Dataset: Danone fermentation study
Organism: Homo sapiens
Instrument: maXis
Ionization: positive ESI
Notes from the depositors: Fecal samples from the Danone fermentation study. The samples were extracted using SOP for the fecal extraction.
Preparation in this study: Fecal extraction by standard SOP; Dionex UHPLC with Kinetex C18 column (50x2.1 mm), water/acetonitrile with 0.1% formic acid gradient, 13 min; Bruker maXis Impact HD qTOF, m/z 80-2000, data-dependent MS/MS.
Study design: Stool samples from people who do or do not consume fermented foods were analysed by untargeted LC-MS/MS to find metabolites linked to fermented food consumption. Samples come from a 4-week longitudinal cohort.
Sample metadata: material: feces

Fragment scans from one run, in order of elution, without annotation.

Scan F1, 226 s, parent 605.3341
136.076;5,
164.070;10,
199.119;5,
210.122;6,
225.139;7,
261.113;14,
283.143;7,
285.174;5,
289.148;5,
291.153;6,
293.064;5,
293.173;6,
301.104;6,
301.152;12,
303.168;8,
337.104;6,
338.110;5,
357.181;100,
358.184;39,
365.134;10,
375.002;5,
381.146;5,
405.247;5,
481.254;7,
516.192;6,
602.368;7,
603.319;5,
605.332;70

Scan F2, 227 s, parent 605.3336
211.121;11,
243.087;5,
261.111;12,
262.115;6,
283.148;4,
302.168;4,
303.163;4,
337.105;8,
357.112;7,
357.179;100,
358.187;23,
359.190;5,
365.138;36,
366.135;9,
435.225;7,
480.256;5,
481.254;8,
603.321;6,
605.333;46

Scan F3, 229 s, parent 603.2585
165.058;5,
235.153;5,
245.065;7,
261.110;41,
270.182;6,
303.121;8,
307.101;7,
337.104;9,
349.193;5,
357.181;25,
358.188;9,
361.152;5,
364.189;8,
365.133;100,
366.136;27,
367.136;6,
367.163;5,
391.032;6,
409.153;6,
414.249;6,
420.179;6,
427.256;5,
448.167;6,
480.217;6,
487.112;5,
540.870;6,
553.177;5,
601.280;12

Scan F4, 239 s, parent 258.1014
103.894;3,
105.032;15,
106.037;4,
116.996;4,
117.090;7,
145.070;6,
157.053;4,
160.987;10,
161.993;4,
163.076;29,
164.077;34,
179.003;16,
184.000;3,
196.901;3,
197.012;31,
197.084;34,
197.119;3,
198.015;4,
206.093;15,
207.084;5,
209.069;6,
215.023;44,
233.032;3,
239.167;5,
240.133;11,
241.115;3,
253.034;3,
258.103;100

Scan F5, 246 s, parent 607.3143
148.077;21,
163.076;19,
164.077;10,
166.087;100,
260.803;10,
267.114;11,
267.154;17,
269.097;9,
269.223;9,
270.116;10,
273.155;21,
291.168;33,
295.153;9,
299.137;11,
305.129;10,
337.103;17,
337.179;15,
338.108;15,
365.142;26,
366.135;27,
387.207;13,
401.128;11,
482.239;10,
484.242;11,
586.357;10,
604.343;13,
605.293;14,
607.317;65

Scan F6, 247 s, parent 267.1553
117.999;3,
121.107;6,
123.042;2,
123.080;4,
130.914;3,
131.003;2,
131.084;5,
137.085;6,
151.031;3,
183.102;7,
186.115;3,
192.042;5,
197.009;3,
207.140;7,
210.137;3,
211.091;3,
211.976;7,
222.183;3,
224.989;3,
235.097;5,
245.135;3,
250.079;4,
257.049;3,
258.111;4,
263.888;5,
265.140;3,
265.195;4,
267.157;100

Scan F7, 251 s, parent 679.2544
337.104;51,
338.109;15,
365.083;4,
365.137;100,
366.136;22,
367.206;5,
471.191;5,
677.330;4,
677.392;8

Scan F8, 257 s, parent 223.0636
105.035;6,
107.089;8,
133.102;6,
146.069;7,
149.056;6,
163.026;8,
163.967;9,
169.034;9,
172.957;9,
179.012;11,
180.977;6,
183.033;7,
188.991;8,
191.002;10,
192.001;10,
192.090;11,
203.078;9,
205.185;6,
207.028;31,
208.031;7,
209.012;31,
211.110;9,
214.096;10,
216.048;7,
223.064;100

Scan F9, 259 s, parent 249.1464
87.045;5,
105.035;9,
125.081;5,
134.996;6,
144.046;6,
144.096;4,
145.983;6,
146.999;4,
167.073;5,
181.059;7,
188.925;5,
192.106;4,
201.991;4,
205.073;5,
207.120;6,
215.019;4,
225.092;8,
231.106;6,
235.091;4,
237.048;6,
239.112;6,
246.100;8,
249.143;100

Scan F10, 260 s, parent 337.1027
226.156;2,
335.185;1,
335.216;1,
337.104;100

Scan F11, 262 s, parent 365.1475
105.032;42,
119.048;39,
123.081;54,
149.097;42,
162.980;47,
163.075;83,
165.090;83,
165.149;39,
175.073;49,
179.029;56,
193.091;51,
210.113;61,
221.202;58,
225.078;41,
239.068;39,
251.097;49,
275.200;39,
278.945;41,
285.110;44,
290.156;47,
292.962;44,
304.201;41,
318.213;42,
321.139;42,
329.213;39,
354.034;64,
363.226;100,
363.305;53

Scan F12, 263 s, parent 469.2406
84.079;7,
125.062;8,
125.095;8,
135.042;8,
143.110;8,
151.110;15,
155.072;8,
165.124;7,
185.134;7,
209.157;7,
216.189;7,
234.101;10,
259.085;9,
261.110;22,
261.149;9,
281.177;9,
293.138;8,
293.174;11,
294.012;8,
326.245;8,
387.221;10,
414.226;8,
423.308;9,
450.212;8,
452.222;14,
466.233;10,
467.232;39,
469.242;100

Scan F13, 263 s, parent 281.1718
91.054;4,
93.073;6,
95.046;6,
129.072;6,
131.091;6,
135.116;6,
146.071;5,
147.083;5,
153.054;5,
155.105;7,
163.075;4,
167.091;4,
172.104;5,
179.141;5,
199.090;7,
199.145;5,
203.099;5,
207.099;4,
207.118;5,
211.078;7,
212.085;9,
245.118;5,
261.125;5,
263.196;13,
269.078;6,
278.018;6,
279.235;5,
281.175;100

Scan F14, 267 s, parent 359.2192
105.033;20,
123.047;4,
149.025;9,
149.060;30,
149.096;3,
152.060;4,
153.129;3,
162.905;4,
163.076;46,
164.083;8,
167.105;4,
169.071;3,
193.049;22,
209.006;4,
234.904;3,
240.070;4,
246.963;4,
251.252;4,
257.195;4,
263.234;4,
287.113;4,
290.071;4,
298.764;5,
300.176;3,
325.197;3,
330.901;4,
340.236;5,
359.216;100

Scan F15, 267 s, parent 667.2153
337.104;48,
337.198;4,
338.109;10,
353.099;100,
354.103;19

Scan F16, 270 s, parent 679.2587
337.105;41,
338.107;8,
365.137;100,
366.141;15

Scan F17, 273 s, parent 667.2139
145.114;4,
161.007;4,
181.121;5,
287.136;5,
335.184;19,
335.221;7,
337.047;5,
337.105;100,
337.199;5,
338.114;15,
353.098;85,
354.103;22,
355.106;5,
593.373;4,
665.357;7,
665.405;5

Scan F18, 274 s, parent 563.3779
95.022;3,
106.053;3,
149.059;3,
161.080;2,
181.148;2,
215.020;2,
225.035;2,
261.114;3,
278.079;2,
293.154;3,
319.152;2,
337.107;6,
338.106;8,
339.112;2,
343.909;2,
351.203;2,
353.095;2,
353.229;2,
365.142;3,
385.304;3,
387.203;3,
399.204;3,
401.227;3,
493.321;3,
560.321;2,
561.270;3,
561.349;9,
563.373;100

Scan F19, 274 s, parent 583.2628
111.108;12,
165.092;12,
166.063;9,
173.120;13,
182.097;11,
243.100;13,
269.177;11,
279.035;9,
297.124;30,
299.149;13,
301.080;10,
313.145;10,
338.087;12,
344.105;11,
353.096;11,
375.151;15,
380.209;11,
411.194;10,
416.196;12,
421.690;10,
424.197;10,
426.216;13,
565.231;10,
580.351;25,
581.257;12,
581.319;11,
581.377;24,
583.257;100

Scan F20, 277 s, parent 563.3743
165.090;3,
166.098;3,
171.103;2,
178.087;3,
196.013;3,
197.017;3,
229.028;2,
233.079;3,
248.099;3,
249.146;3,
262.274;2,
267.151;4,
337.116;4,
349.206;3,
353.098;3,
381.285;3,
387.196;3,
415.232;3,
432.157;3,
447.708;3,
448.275;4,
487.285;3,
507.231;3,
513.320;3,
524.319;3,
545.372;2,
561.350;13,
563.373;100

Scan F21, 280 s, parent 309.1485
107.048;5,
117.071;6,
125.061;4,
129.075;4,
133.064;15,
137.059;7,
141.075;4,
147.043;9,
155.115;4,
161.035;4,
161.059;17,
162.067;7,
163.076;6,
170.078;4,
171.083;4,
176.074;5,
201.090;6,
211.117;4,
229.082;4,
235.075;19,
236.088;6,
255.099;5,
277.124;5,
289.181;4,
291.197;5,
307.152;6,
307.191;12,
309.147;100

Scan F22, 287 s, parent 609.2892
153.122;8,
159.112;9,
171.036;11,
183.936;8,
197.079;8,
223.086;11,
249.072;11,
259.122;8,
289.006;8,
330.024;8,
336.147;10,
337.230;28,
365.139;30,
371.215;16,
380.288;9,
386.159;9,
389.110;8,
423.203;19,
426.157;9,
434.681;8,
435.239;10,
588.365;8,
593.323;9,
606.364;14,
607.258;10,
607.318;20,
607.394;11,
609.286;100

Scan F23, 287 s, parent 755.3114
149.058;9,
169.104;12,
195.116;10,
241.118;16,
255.115;11,
258.861;9,
325.021;9,
335.141;10,
351.186;13,
356.157;8,
382.224;9,
413.222;10,
427.283;9,
440.251;14,
445.236;17,
480.555;10,
486.751;12,
498.289;12,
515.217;10,
630.263;10,
635.261;8,
695.288;43,
698.292;12,
699.431;8,
723.482;9,
751.333;21,
753.431;32,
755.315;100

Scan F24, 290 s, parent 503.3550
80.950;6,
147.115;5,
155.102;5,
161.130;6,
163.108;7,
171.118;6,
181.086;6,
189.120;5,
223.079;5,
223.116;7,
227.111;6,
242.145;7,
248.118;6,
255.105;5,
261.115;5,
303.160;8,
308.333;5,
323.166;6,
343.751;6,
398.135;9,
400.197;6,
445.733;6,
451.144;6,
483.282;7,
487.321;6,
491.503;5,
501.274;11,
503.356;100

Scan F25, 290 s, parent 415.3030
101.058;4,
105.034;4,
125.061;4,
150.066;4,
156.982;6,
164.153;3,
171.102;3,
201.981;4,
227.057;4,
241.135;5,
245.064;3,
253.142;3,
283.169;4,
291.243;5,
295.084;4,
296.139;4,
297.219;4,
297.242;5,
312.888;6,
315.120;4,
334.096;5,
343.013;4,
383.024;4,
383.149;5,
383.315;3,
398.248;6,
413.267;11,
415.304;100

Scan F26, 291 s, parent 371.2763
105.070;6,
109.063;7,
123.122;7,
135.117;7,
149.056;21,
173.114;7,
179.138;9,
180.108;7,
181.101;7,
188.884;9,
190.128;9,
214.143;7,
229.164;6,
250.140;8,
257.179;8,
283.159;7,
299.226;7,
327.057;7,
336.125;9,
337.214;12,
341.184;7,
351.245;13,
353.223;13,
355.255;8,
357.282;13,
368.888;8,
369.254;21,
371.274;100

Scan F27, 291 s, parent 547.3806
109.100;6,
121.067;7,
143.108;8,
149.096;15,
229.120;7,
233.080;32,
233.116;6,
236.125;7,
261.114;16,
272.110;6,
275.005;6,
279.228;6,
291.684;7,
332.208;6,
337.105;100,
338.110;17,
351.207;6,
368.670;6,
372.253;8,
384.167;9,
395.306;6,
503.009;7,
527.403;6,
530.286;6,
545.245;11,
545.314;11,
545.346;16,
547.375;96

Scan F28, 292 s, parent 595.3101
117.091;11,
155.084;7,
163.078;6,
177.114;6,
209.080;13,
231.122;9,
243.186;10,
263.204;8,
279.157;22,
291.215;8,
337.107;14,
343.165;7,
365.178;8,
393.185;7,
407.203;11,
407.694;6,
431.233;7,
432.294;7,
435.204;10,
443.654;7,
551.291;8,
571.305;8,
591.404;9,
592.348;19,
592.412;72,
593.245;16,
593.342;22,
595.307;100

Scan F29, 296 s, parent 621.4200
81.037;4,
147.122;4,
233.072;9,
264.122;3,
274.934;3,
305.132;5,
307.090;4,
307.183;5,
309.161;6,
337.102;10,
339.113;5,
347.249;4,
351.170;4,
379.106;3,
390.218;3,
391.963;3,
392.206;3,
414.208;3,
460.246;4,
465.196;3,
516.152;4,
551.328;4,
602.357;4,
618.381;5,
619.261;4,
619.339;8,
619.390;10,
621.422;100

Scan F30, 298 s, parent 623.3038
161.099;3,
209.078;4,
215.145;3,
224.983;4,
233.076;7,
267.157;3,
301.128;4,
307.189;4,
309.159;3,
337.105;16,
337.239;7,
340.266;4,
355.213;5,
399.215;3,
409.332;4,
413.230;4,
415.236;4,
416.652;4,
426.991;4,
435.200;8,
437.211;8,
438.220;3,
529.810;4,
620.357;4,
620.383;4,
621.336;4,
621.417;29,
623.307;100

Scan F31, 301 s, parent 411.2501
93.072;5,
121.089;5,
145.104;5,
147.120;6,
149.062;13,
150.099;5,
157.099;6,
179.006;8,
191.178;11,
195.122;5,
196.088;7,
215.096;6,
229.135;7,
235.161;7,
244.102;6,
249.110;7,
257.043;5,
267.170;5,
274.038;7,
307.154;8,
317.171;6,
322.249;8,
333.010;7,
346.083;6,
371.070;6,
393.318;9,
409.233;15,
411.248;100

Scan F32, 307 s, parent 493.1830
93.071;5,
137.095;4,
157.010;5,
160.103;5,
177.063;6,
184.084;7,
187.150;5,
200.145;4,
209.124;5,
213.160;5,
215.022;5,
220.105;6,
265.171;5,
276.157;5,
283.177;6,
333.668;6,
339.144;5,
345.173;7,
382.281;4,
389.236;5,
401.197;5,
418.840;6,
423.937;6,
450.111;5,
478.244;5,
491.239;6,
491.298;7,
493.186;100

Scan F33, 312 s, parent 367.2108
249.145;4,
365.136;100,
367.213;35

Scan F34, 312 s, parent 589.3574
107.089;28,
137.067;31,
143.106;26,
146.105;27,
177.111;27,
185.119;28,
189.114;58,
213.130;39,
227.126;55,
233.087;34,
245.141;30,
296.233;31,
308.159;28,
311.254;30,
337.105;85,
350.107;28,
379.211;28,
387.253;33,
401.261;58,
419.240;28,
447.235;30,
553.330;28,
569.782;27,
571.571;33,
584.799;31,
586.449;32,
587.311;45,
587.386;100

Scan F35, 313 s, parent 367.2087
365.136;100,
365.228;8,
367.209;36

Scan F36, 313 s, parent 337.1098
121.065;5,
139.114;5,
203.165;5,
245.108;8,
269.995;6,
314.980;5,
335.218;100

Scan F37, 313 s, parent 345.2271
95.084;11,
105.032;21,
113.057;5,
115.046;5,
119.083;9,
125.094;8,
137.098;19,
139.115;13,
141.093;8,
147.078;5,
148.072;5,
155.108;7,
163.075;100,
164.075;18,
165.094;7,
183.100;8,
185.077;9,
187.092;6,
189.112;10,
199.066;5,
263.111;5,
268.016;5,
289.252;6,
311.221;5,
323.654;5,
325.199;8,
326.274;9,
343.193;7

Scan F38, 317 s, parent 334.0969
105.034;11,
149.060;100,
150.063;14,
334.097;23

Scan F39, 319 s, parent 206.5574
77.032;7,
95.047;7,
105.033;100,
106.038;7,
124.086;7,
133.063;9,
148.086;14,
149.129;9,
149.989;9,
165.115;27,
166.094;5,
168.992;5,
176.998;6,
179.004;27,
190.191;11,
192.094;6,
195.050;31,
197.011;28,
198.018;6,
204.053;15

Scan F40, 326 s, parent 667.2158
233.080;6,
247.085;5,
337.106;100,
337.236;26,
338.108;25,
338.236;4,
339.248;5,
353.098;11,
373.227;8,
664.336;5

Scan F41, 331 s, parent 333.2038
149.059;100,
279.227;10,
333.200;56

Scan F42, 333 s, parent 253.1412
83.086;16,
95.085;13,
97.103;12,
99.082;10,
105.068;8,
107.074;7,
109.101;10,
111.107;10,
118.925;6,
127.121;10,
131.086;10,
135.114;14,
139.114;8,
149.130;11,
158.923;7,
167.143;13,
177.167;7,
188.105;8,
195.161;9,
198.045;6,
206.049;14,
217.201;9,
219.184;8,
219.210;6,
237.042;8,
237.225;12,
249.051;8,
253.138;100

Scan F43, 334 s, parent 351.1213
81.037;1,
95.084;1,
101.072;1,
109.024;1,
139.023;1,
142.042;1,
149.129;1,
160.990;1,
162.141;1,
174.916;1,
189.106;1,
195.100;2,
195.138;1,
199.046;1,
233.076;1,
249.228;2,
277.217;4,
278.215;2,
298.184;1,
309.198;2,
311.108;1,
331.261;2,
332.274;2,
335.273;2,
349.157;1,
349.227;3,
349.273;1,
351.122;100

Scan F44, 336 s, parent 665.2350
337.105;76,
338.108;19,
339.111;5,
351.120;100,
352.122;22

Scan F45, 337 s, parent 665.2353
337.105;92,
338.110;9,
351.120;100,
352.127;26,
663.424;9

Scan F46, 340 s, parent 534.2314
105.035;5,
149.060;100,
150.064;11,
193.087;15,
233.077;5,
245.140;5,
307.119;34,
308.123;7,
325.154;4,
351.140;8,
387.156;4,
531.285;5,
534.235;9

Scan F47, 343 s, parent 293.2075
89.061;7,
97.066;16,
109.109;11,
115.074;7,
119.080;10,
123.078;13,
123.115;7,
129.072;7,
133.063;11,
142.129;7,
147.115;8,
149.096;11,
177.135;8,
179.141;9,
207.103;8,
221.029;8,
229.196;18,
233.085;7,
247.205;18,
248.213;14,
249.220;9,
251.171;9,
259.196;8,
263.084;7,
277.204;10,
277.229;10,
291.197;11,
293.210;100

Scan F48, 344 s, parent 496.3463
86.096;5,
104.106;28,
124.999;5,
149.123;4,
184.074;100,
328.175;4,
457.535;6,
462.349;4,
494.336;5,
494.565;7,
496.342;72

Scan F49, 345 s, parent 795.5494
87.042;3,
125.097;4,
209.119;3,
250.724;4,
260.088;4,
283.042;4,
293.171;4,
311.115;4,
322.012;4,
323.218;5,
337.102;8,
369.240;4,
399.228;5,
417.165;4,
491.156;4,
492.735;3,
493.331;3,
504.314;4,
513.296;4,
554.303;5,
612.325;4,
677.960;6,
698.332;4,
751.065;4,
792.441;4,
793.459;6,
793.560;5,
795.547;100

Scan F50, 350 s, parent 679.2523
337.105;100,
338.109;19,
365.136;59,
366.141;15

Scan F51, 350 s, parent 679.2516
337.105;100,
338.109;21,
365.136;77,
366.141;17
